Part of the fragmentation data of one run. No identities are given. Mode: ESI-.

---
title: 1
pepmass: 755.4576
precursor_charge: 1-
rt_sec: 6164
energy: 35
peaks:
  - [681.5511, 0.05]
  - [700.9920, 0.07]
  - [701.6545, 1.00]
  - [709.2587, 0.21]
  - [711.2957, 0.06]
  - [717.4618, 0.06]
  - [718.3805, 0.06]
  - [719.2830, 0.11]
  - [736.6422, 0.05]
  - [737.5850, 0.07]

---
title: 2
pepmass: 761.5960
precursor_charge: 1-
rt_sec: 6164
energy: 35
peaks:
  - [507.2393, 0.26]
  - [699.6755, 0.18]
  - [701.4236, 0.10]
  - [703.7601, 0.20]
  - [715.7466, 0.12]
  - [716.9557, 0.14]
  - [717.8651, 0.27]
  - [743.6498, 1.00]
  - [744.5207, 0.10]
  - [746.4792, 0.22]

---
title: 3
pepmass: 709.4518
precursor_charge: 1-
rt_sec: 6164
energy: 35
peaks:
  - [211.1188, 0.32]
  - [279.1991, 1.00]
  - [280.2313, 0.11]
  - [429.2495, 0.25]
  - [447.3402, 0.27]
  - [648.6097, 0.14]
  - [649.6512, 0.14]
  - [664.9083, 0.10]
  - [690.6544, 0.55]
  - [691.5737, 0.30]

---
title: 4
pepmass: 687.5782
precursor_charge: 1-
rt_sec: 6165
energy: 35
peaks:
  - [344.1057, 0.04]
  - [628.3487, 0.05]
  - [642.5753, 1.00]
  - [643.9245, 0.05]
  - [652.1957, 0.05]
  - [669.9669, 0.08]
  - [670.6337, 0.06]
  - [671.8812, 0.10]
  - [672.7790, 0.13]

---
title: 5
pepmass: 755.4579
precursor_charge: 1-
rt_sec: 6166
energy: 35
peaks:
  - [566.7310, 0.05]
  - [694.8365, 0.07]
  - [695.5872, 0.05]
  - [701.6235, 1.00]
  - [709.3476, 0.43]
  - [712.6264, 0.06]
  - [718.4589, 0.07]
  - [719.4976, 0.07]
  - [736.4070, 0.05]
  - [737.5488, 0.10]

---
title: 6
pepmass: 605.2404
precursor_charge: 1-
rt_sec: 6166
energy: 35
peaks:
  - [269.1869, 0.11]
  - [529.2722, 1.00]
  - [545.2404, 0.06]
  - [561.4213, 0.07]
  - [563.1907, 0.10]
  - [573.0343, 0.23]
  - [587.6127, 0.06]

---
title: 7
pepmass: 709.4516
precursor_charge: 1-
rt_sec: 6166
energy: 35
peaks:
  - [211.1373, 0.45]
  - [277.2711, 0.10]
  - [279.2374, 1.00]
  - [429.2155, 0.36]
  - [447.3090, 0.29]
  - [648.5794, 0.10]
  - [649.5618, 0.18]
  - [674.5260, 0.20]
  - [690.6499, 0.69]
  - [691.5882, 0.54]

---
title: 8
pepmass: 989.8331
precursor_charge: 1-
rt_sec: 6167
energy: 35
peaks:
  - [322.2223, 0.43]
  - [777.5916, 0.42]
  - [789.4883, 1.00]
  - [820.5165, 0.50]
  - [838.0867, 0.67]
  - [863.3767, 0.75]
  - [886.2065, 0.49]
  - [909.6508, 0.31]
  - [945.6826, 0.81]
  - [962.6230, 0.55]

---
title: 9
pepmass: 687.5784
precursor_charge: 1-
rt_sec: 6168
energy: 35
peaks:
  - [592.5517, 0.04]
  - [641.6663, 0.06]
  - [642.6825, 1.00]
  - [644.2612, 0.06]
  - [670.4368, 0.09]
  - [671.5744, 0.09]

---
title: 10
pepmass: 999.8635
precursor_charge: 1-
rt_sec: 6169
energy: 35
peaks:
  - [535.4341, 0.29]
  - [729.6690, 0.56]
  - [752.6495, 0.47]
  - [805.3533, 0.31]
  - [851.0505, 0.40]
  - [873.7573, 0.30]
  - [940.9861, 0.77]
  - [957.1169, 0.92]
  - [980.8628, 1.00]
  - [982.3746, 0.63]

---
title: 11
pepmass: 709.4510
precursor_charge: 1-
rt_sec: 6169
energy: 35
peaks:
  - [211.1045, 0.25]
  - [279.2818, 1.00]
  - [429.1426, 0.19]
  - [445.4051, 0.11]
  - [447.0507, 0.21]
  - [649.6918, 0.11]
  - [664.5059, 0.10]
  - [665.6260, 0.09]
  - [690.7303, 0.60]
  - [691.6424, 0.33]

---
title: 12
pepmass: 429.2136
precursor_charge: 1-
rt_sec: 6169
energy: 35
peaks:
  - [143.9037, 0.16]
  - [158.9152, 0.16]
  - [160.8820, 0.10]
  - [175.8850, 0.09]
  - [367.3766, 0.17]
  - [393.3309, 0.22]
  - [396.3023, 0.12]
  - [409.2063, 0.08]
  - [411.3918, 1.00]
  - [414.2275, 0.38]

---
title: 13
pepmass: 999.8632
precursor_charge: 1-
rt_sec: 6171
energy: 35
peaks:
  - [670.0098, 0.17]
  - [747.3107, 0.12]
  - [849.2252, 0.11]
  - [946.8505, 0.14]
  - [957.2047, 0.41]
  - [968.6935, 0.11]
  - [971.3298, 0.11]
  - [982.3418, 0.96]
  - [983.3911, 1.00]
  - [988.2622, 0.14]

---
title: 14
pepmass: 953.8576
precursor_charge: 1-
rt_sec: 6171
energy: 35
peaks:
  - [699.6381, 0.28]
  - [700.6746, 0.69]
  - [938.0013, 0.09]
  - [938.7706, 1.00]
  - [939.4271, 0.05]

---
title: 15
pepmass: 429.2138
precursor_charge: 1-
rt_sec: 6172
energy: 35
peaks:
  - [143.8743, 0.12]
  - [158.8854, 0.11]
  - [160.9847, 0.10]
  - [175.8776, 0.09]
  - [367.4280, 0.10]
  - [393.3148, 0.16]
  - [396.2107, 0.08]
  - [410.4434, 0.17]
  - [411.2709, 1.00]
  - [414.2705, 0.19]

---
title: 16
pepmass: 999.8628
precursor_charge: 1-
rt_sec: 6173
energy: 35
peaks:
  - [704.5434, 0.30]
  - [731.6989, 0.14]
  - [763.1938, 0.22]
  - [815.9407, 0.33]
  - [873.3790, 0.31]
  - [898.9568, 0.21]
  - [949.2273, 0.14]
  - [954.3558, 0.16]
  - [981.1519, 0.34]
  - [982.7300, 1.00]

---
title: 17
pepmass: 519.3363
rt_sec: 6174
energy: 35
peaks:
  - [265.0359, 0.14]
  - [475.3981, 0.34]
  - [476.4129, 0.10]
  - [501.3989, 1.00]
  - [502.3704, 0.35]
  - [503.4105, 0.42]
  - [504.4501, 0.16]

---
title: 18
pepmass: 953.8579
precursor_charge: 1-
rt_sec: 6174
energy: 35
peaks:
  - [699.6425, 0.21]
  - [700.6201, 0.56]
  - [938.9526, 1.00]

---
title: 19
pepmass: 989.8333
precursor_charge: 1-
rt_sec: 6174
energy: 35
peaks:
  - [365.2556, 0.28]
  - [389.0936, 0.28]
  - [675.3277, 0.21]
  - [811.7023, 0.26]
  - [854.1169, 0.36]
  - [921.9015, 0.37]
  - [939.0502, 0.27]
  - [945.8794, 1.00]
  - [971.3191, 0.23]
  - [972.9226, 0.53]

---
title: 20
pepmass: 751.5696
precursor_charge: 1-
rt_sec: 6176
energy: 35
peaks:
  - [647.6034, 0.19]
  - [688.7350, 0.21]
  - [690.6002, 0.19]
  - [691.6766, 0.40]
  - [707.5240, 0.21]
  - [714.9364, 0.20]
  - [715.5843, 0.67]
  - [730.9340, 0.31]
  - [732.9293, 1.00]
  - [733.7391, 0.79]

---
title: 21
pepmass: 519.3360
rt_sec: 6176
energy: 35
peaks:
  - [265.0150, 0.14]
  - [475.3793, 0.35]
  - [476.3653, 0.10]
  - [501.3702, 1.00]
  - [502.4034, 0.31]
  - [503.3973, 0.41]
  - [504.3308, 0.16]

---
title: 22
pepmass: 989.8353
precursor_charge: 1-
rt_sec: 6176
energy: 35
peaks:
  - [533.6806, 0.14]
  - [887.7856, 0.25]
  - [928.0005, 0.17]
  - [933.4644, 0.12]
  - [962.7560, 0.64]
  - [969.6683, 0.21]
  - [971.3318, 1.00]
  - [972.0790, 0.51]

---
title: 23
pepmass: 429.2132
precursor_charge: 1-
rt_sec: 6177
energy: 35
peaks:
  - [143.9095, 0.11]
  - [158.9164, 0.15]
  - [160.9533, 0.08]
  - [175.9661, 0.13]
  - [366.2748, 0.05]
  - [393.1769, 0.19]
  - [396.2950, 0.13]
  - [409.0714, 0.07]
  - [411.2856, 1.00]
  - [414.2513, 0.23]

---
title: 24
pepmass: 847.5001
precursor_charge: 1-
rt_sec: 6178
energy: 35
peaks:
  - [683.4670, 0.06]
  - [701.4907, 1.00]
  - [828.7916, 0.04]
  - [829.7060, 0.05]

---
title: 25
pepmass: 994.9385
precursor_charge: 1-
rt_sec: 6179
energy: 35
peaks:
  - [609.7732, 0.08]
  - [703.0397, 0.36]
  - [733.5394, 0.11]
  - [864.2275, 0.15]
  - [927.4901, 0.18]
  - [933.5037, 0.18]
  - [974.8184, 0.15]
  - [976.4906, 1.00]
  - [977.4650, 0.49]
  - [979.5533, 0.09]

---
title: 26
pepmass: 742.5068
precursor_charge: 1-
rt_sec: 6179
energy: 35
peaks:
  - [412.2467, 1.00]
  - [723.6385, 0.05]
  - [724.4817, 0.15]

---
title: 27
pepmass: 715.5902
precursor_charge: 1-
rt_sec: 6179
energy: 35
peaks:
  - [461.3956, 0.44]
  - [462.3915, 0.31]
  - [699.6271, 0.65]
  - [700.6307, 1.00]

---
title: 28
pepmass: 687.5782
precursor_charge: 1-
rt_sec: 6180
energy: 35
peaks:
  - [641.6733, 1.00]

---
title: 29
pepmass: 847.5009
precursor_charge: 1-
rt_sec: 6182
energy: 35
peaks:
  - [683.4546, 0.07]
  - [701.5254, 1.00]
  - [829.6156, 0.06]

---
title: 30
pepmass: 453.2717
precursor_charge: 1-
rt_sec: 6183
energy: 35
peaks:
  - [407.3090, 1.00]
  - [409.3912, 0.05]
  - [434.6520, 0.04]
  - [435.5020, 0.20]

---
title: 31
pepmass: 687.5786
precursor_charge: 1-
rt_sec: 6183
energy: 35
peaks:
  - [605.8703, 0.19]
  - [627.7963, 0.23]
  - [629.5660, 0.39]
  - [642.4308, 0.11]
  - [643.6694, 1.00]
  - [645.0760, 0.32]
  - [645.9047, 0.53]
  - [647.3948, 0.11]
  - [671.6273, 1.00]
  - [672.9526, 0.13]

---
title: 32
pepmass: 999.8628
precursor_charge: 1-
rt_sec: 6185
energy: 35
peaks:
  - [544.5061, 0.40]
  - [681.8444, 0.23]
  - [721.5024, 0.18]
  - [753.5143, 0.18]
  - [864.3528, 0.21]
  - [887.4187, 0.19]
  - [939.8376, 0.19]
  - [957.7611, 0.85]
  - [972.0189, 0.24]
  - [983.7844, 1.00]

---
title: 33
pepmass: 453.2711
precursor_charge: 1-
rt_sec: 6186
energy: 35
peaks:
  - [407.3369, 1.00]
  - [409.4016, 0.05]
  - [435.2920, 0.20]

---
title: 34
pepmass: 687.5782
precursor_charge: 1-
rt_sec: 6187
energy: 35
peaks:
  - [605.1843, 0.14]
  - [627.5690, 0.07]
  - [629.8151, 0.17]
  - [630.9642, 0.11]
  - [641.5793, 0.07]
  - [643.6602, 1.00]
  - [645.6226, 0.53]
  - [661.7819, 0.10]
  - [671.6192, 0.77]
  - [673.5425, 0.07]

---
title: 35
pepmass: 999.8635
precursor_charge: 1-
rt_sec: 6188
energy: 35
peaks:
  - [493.3883, 0.18]
  - [536.8939, 0.33]
  - [781.3612, 0.17]
  - [857.8994, 0.21]
  - [887.4481, 0.24]
  - [928.9916, 0.24]
  - [959.8130, 0.29]
  - [983.5426, 1.00]
  - [994.6477, 0.19]
  - [995.8105, 0.27]

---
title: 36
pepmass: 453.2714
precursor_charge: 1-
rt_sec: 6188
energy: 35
peaks:
  - [391.4299, 0.13]
  - [395.3926, 0.06]
  - [407.3064, 1.00]
  - [409.3963, 0.08]
  - [435.4145, 0.24]

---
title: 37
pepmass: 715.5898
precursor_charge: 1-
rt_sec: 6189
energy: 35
peaks:
  - [461.3827, 0.42]
  - [699.5671, 1.00]

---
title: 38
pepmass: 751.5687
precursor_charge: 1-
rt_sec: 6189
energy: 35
peaks:
  - [691.6884, 0.32]
  - [705.4064, 0.21]
  - [706.6913, 0.24]
  - [707.5119, 0.21]
  - [715.1813, 0.40]
  - [715.8411, 0.25]
  - [717.0915, 0.21]
  - [730.9254, 0.37]
  - [732.7313, 1.00]
  - [733.5798, 1.00]

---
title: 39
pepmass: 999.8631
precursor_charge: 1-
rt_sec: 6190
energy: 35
peaks:
  - [605.6471, 0.25]
  - [645.3729, 0.33]
  - [837.7008, 0.14]
  - [859.8058, 0.33]
  - [910.0607, 0.24]
  - [957.7659, 1.00]
  - [971.7737, 0.26]
  - [983.6079, 0.97]
  - [984.5253, 0.51]
  - [986.0164, 0.19]

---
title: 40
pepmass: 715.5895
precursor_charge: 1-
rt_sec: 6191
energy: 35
peaks:
  - [461.3159, 0.41]
  - [699.6486, 1.00]

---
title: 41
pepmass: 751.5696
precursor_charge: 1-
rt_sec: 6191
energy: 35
peaks:
  - [675.4675, 0.19]
  - [688.7109, 0.26]
  - [691.6389, 0.36]
  - [706.6441, 0.19]
  - [707.5638, 0.22]
  - [714.9611, 0.36]
  - [715.7304, 0.66]
  - [717.2703, 0.16]
  - [732.6635, 0.91]
  - [733.6299, 1.00]

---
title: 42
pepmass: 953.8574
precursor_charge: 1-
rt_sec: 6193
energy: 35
peaks:
  - [699.5740, 0.87]
  - [937.8911, 1.00]

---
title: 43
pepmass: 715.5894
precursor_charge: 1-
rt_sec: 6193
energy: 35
peaks:
  - [461.4390, 0.41]
  - [699.5891, 1.00]

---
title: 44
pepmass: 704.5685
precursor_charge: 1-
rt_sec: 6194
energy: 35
peaks:
  - [448.4253, 0.32]
  - [449.3747, 0.49]
  - [450.3539, 0.40]
  - [641.8928, 0.22]
  - [659.7147, 0.63]
  - [660.6662, 0.65]
  - [685.6096, 0.78]
  - [686.6414, 0.91]
  - [687.6409, 1.00]
  - [688.5401, 0.74]

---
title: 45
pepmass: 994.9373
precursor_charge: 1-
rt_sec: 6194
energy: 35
peaks:
  - [550.6989, 0.14]
  - [551.3522, 0.37]
  - [608.3595, 0.27]
  - [793.5560, 0.36]
  - [933.6511, 0.25]
  - [940.7891, 0.15]
  - [957.5443, 0.48]
  - [976.2134, 0.31]
  - [977.2019, 1.00]
  - [978.5811, 0.58]

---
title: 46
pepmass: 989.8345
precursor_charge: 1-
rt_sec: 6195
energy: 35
peaks:
  - [572.1394, 0.20]
  - [730.4767, 0.62]
  - [827.4189, 0.19]
  - [861.0341, 1.00]
  - [924.4996, 0.19]
  - [931.2081, 0.22]
  - [932.5004, 0.29]
  - [952.2920, 0.15]
  - [970.5691, 0.59]
  - [972.8931, 0.31]

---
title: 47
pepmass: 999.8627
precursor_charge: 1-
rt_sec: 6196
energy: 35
peaks:
  - [663.6507, 0.05]
  - [746.6265, 0.07]
  - [747.8300, 0.15]
  - [911.7642, 0.08]
  - [955.0681, 0.03]
  - [981.9388, 0.47]
  - [982.7531, 0.21]
  - [997.5374, 0.07]
  - [999.8654, 1.00]

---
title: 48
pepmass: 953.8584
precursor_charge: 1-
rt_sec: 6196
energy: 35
peaks:
  - [699.6193, 0.78]
  - [937.8105, 1.00]

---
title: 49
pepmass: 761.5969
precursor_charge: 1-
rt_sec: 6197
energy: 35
peaks:
  - [507.1830, 0.25]
  - [508.3409, 0.17]
  - [699.7950, 0.35]
  - [701.4359, 0.15]
  - [703.7413, 0.19]
  - [717.7998, 0.38]
  - [725.6119, 0.17]
  - [743.5742, 1.00]
  - [745.6353, 0.29]
  - [746.5721, 0.15]

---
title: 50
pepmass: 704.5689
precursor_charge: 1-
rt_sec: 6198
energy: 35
peaks:
  - [641.6252, 0.20]
  - [642.5005, 0.14]
  - [643.7359, 0.14]
  - [644.7724, 0.14]
  - [659.6877, 0.79]
  - [660.6848, 0.44]
  - [685.6683, 0.94]
  - [686.6189, 1.00]
  - [687.5615, 0.41]
  - [688.6585, 0.77]

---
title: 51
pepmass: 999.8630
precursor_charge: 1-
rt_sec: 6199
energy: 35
peaks:
  - [567.4844, 0.81]
  - [729.4799, 0.54]
  - [836.6720, 0.54]
  - [937.5319, 0.27]
  - [941.9144, 0.29]
  - [956.1838, 0.36]
  - [969.7091, 0.31]
  - [981.8234, 0.94]
  - [982.6638, 1.00]
  - [993.4382, 0.52]

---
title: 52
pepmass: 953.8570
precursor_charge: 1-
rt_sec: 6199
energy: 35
peaks:
  - [699.6477, 0.81]
  - [937.8913, 1.00]

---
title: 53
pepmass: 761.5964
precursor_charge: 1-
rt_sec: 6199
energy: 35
peaks:
  - [507.3730, 0.31]
  - [699.7805, 0.37]
  - [701.6799, 0.25]
  - [703.5473, 0.21]
  - [717.6229, 0.38]
  - [725.4565, 0.18]
  - [743.6617, 1.00]
  - [744.4138, 0.25]
  - [745.4524, 0.22]
  - [746.5627, 0.25]

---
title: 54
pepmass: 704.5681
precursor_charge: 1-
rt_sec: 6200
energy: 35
peaks:
  - [450.4478, 0.22]
  - [635.8680, 0.17]
  - [641.6889, 0.19]
  - [658.3296, 0.15]
  - [659.7089, 0.61]
  - [660.7342, 0.40]
  - [685.5137, 0.70]
  - [686.4962, 1.00]
  - [687.5847, 0.72]
  - [688.4948, 0.55]

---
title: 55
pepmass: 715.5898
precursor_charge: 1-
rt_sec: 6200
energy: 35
peaks:
  - [461.3710, 0.41]
  - [462.4584, 0.28]
  - [699.6259, 0.72]
  - [700.5896, 1.00]

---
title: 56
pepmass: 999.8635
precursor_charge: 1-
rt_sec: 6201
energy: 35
peaks:
  - [324.9409, 0.12]
  - [425.3211, 0.11]
  - [713.2258, 0.13]
  - [719.4534, 0.20]
  - [742.5747, 0.20]
  - [867.4032, 0.16]
  - [939.7584, 0.14]
  - [981.6813, 1.00]
  - [982.5728, 0.63]
  - [998.2306, 0.13]

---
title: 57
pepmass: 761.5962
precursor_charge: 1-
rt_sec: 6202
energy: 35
peaks:
  - [507.2876, 0.27]
  - [699.7701, 0.27]
  - [715.2111, 0.14]
  - [717.1161, 0.19]
  - [717.9091, 0.21]
  - [743.0060, 0.17]
  - [743.7348, 0.60]
  - [744.6003, 0.23]
  - [745.6590, 0.29]
  - [761.5944, 1.00]

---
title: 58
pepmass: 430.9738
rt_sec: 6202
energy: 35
peaks:
  - [160.9209, 0.09]
  - [161.9563, 0.07]
  - [169.0209, 0.14]
  - [176.9676, 0.07]
  - [281.0482, 0.15]
  - [394.1679, 0.12]
  - [397.1714, 0.07]
  - [412.1866, 1.00]
  - [413.3412, 0.21]
  - [415.3167, 0.20]

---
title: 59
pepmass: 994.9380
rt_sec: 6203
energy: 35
peaks:
  - [553.3251, 0.31]
  - [707.6001, 0.14]
  - [723.1361, 0.19]
  - [790.9984, 0.40]
  - [824.3420, 0.19]
  - [936.4734, 0.17]
  - [950.8469, 0.23]
  - [958.7025, 0.20]
  - [976.6586, 0.51]
  - [977.5570, 1.00]

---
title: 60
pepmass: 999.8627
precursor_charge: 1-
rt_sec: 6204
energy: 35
peaks:
  - [671.0249, 0.37]
  - [697.8444, 0.61]
  - [874.1743, 0.27]
  - [889.4283, 0.28]
  - [912.8229, 0.35]
  - [932.7682, 0.31]
  - [940.7302, 0.44]
  - [981.0386, 0.39]
  - [982.7539, 0.93]
  - [983.7466, 1.00]

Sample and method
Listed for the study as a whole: Petroselinum crispum, blank sample
MS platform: LTQ-FT (Thermo Fisher Scientific)
Sample: organism: Petroselinum crispum; tissue: shoot; cultivar: Paramount; treatment: greenhouse grown
Project: LC-MS analysis of parsley
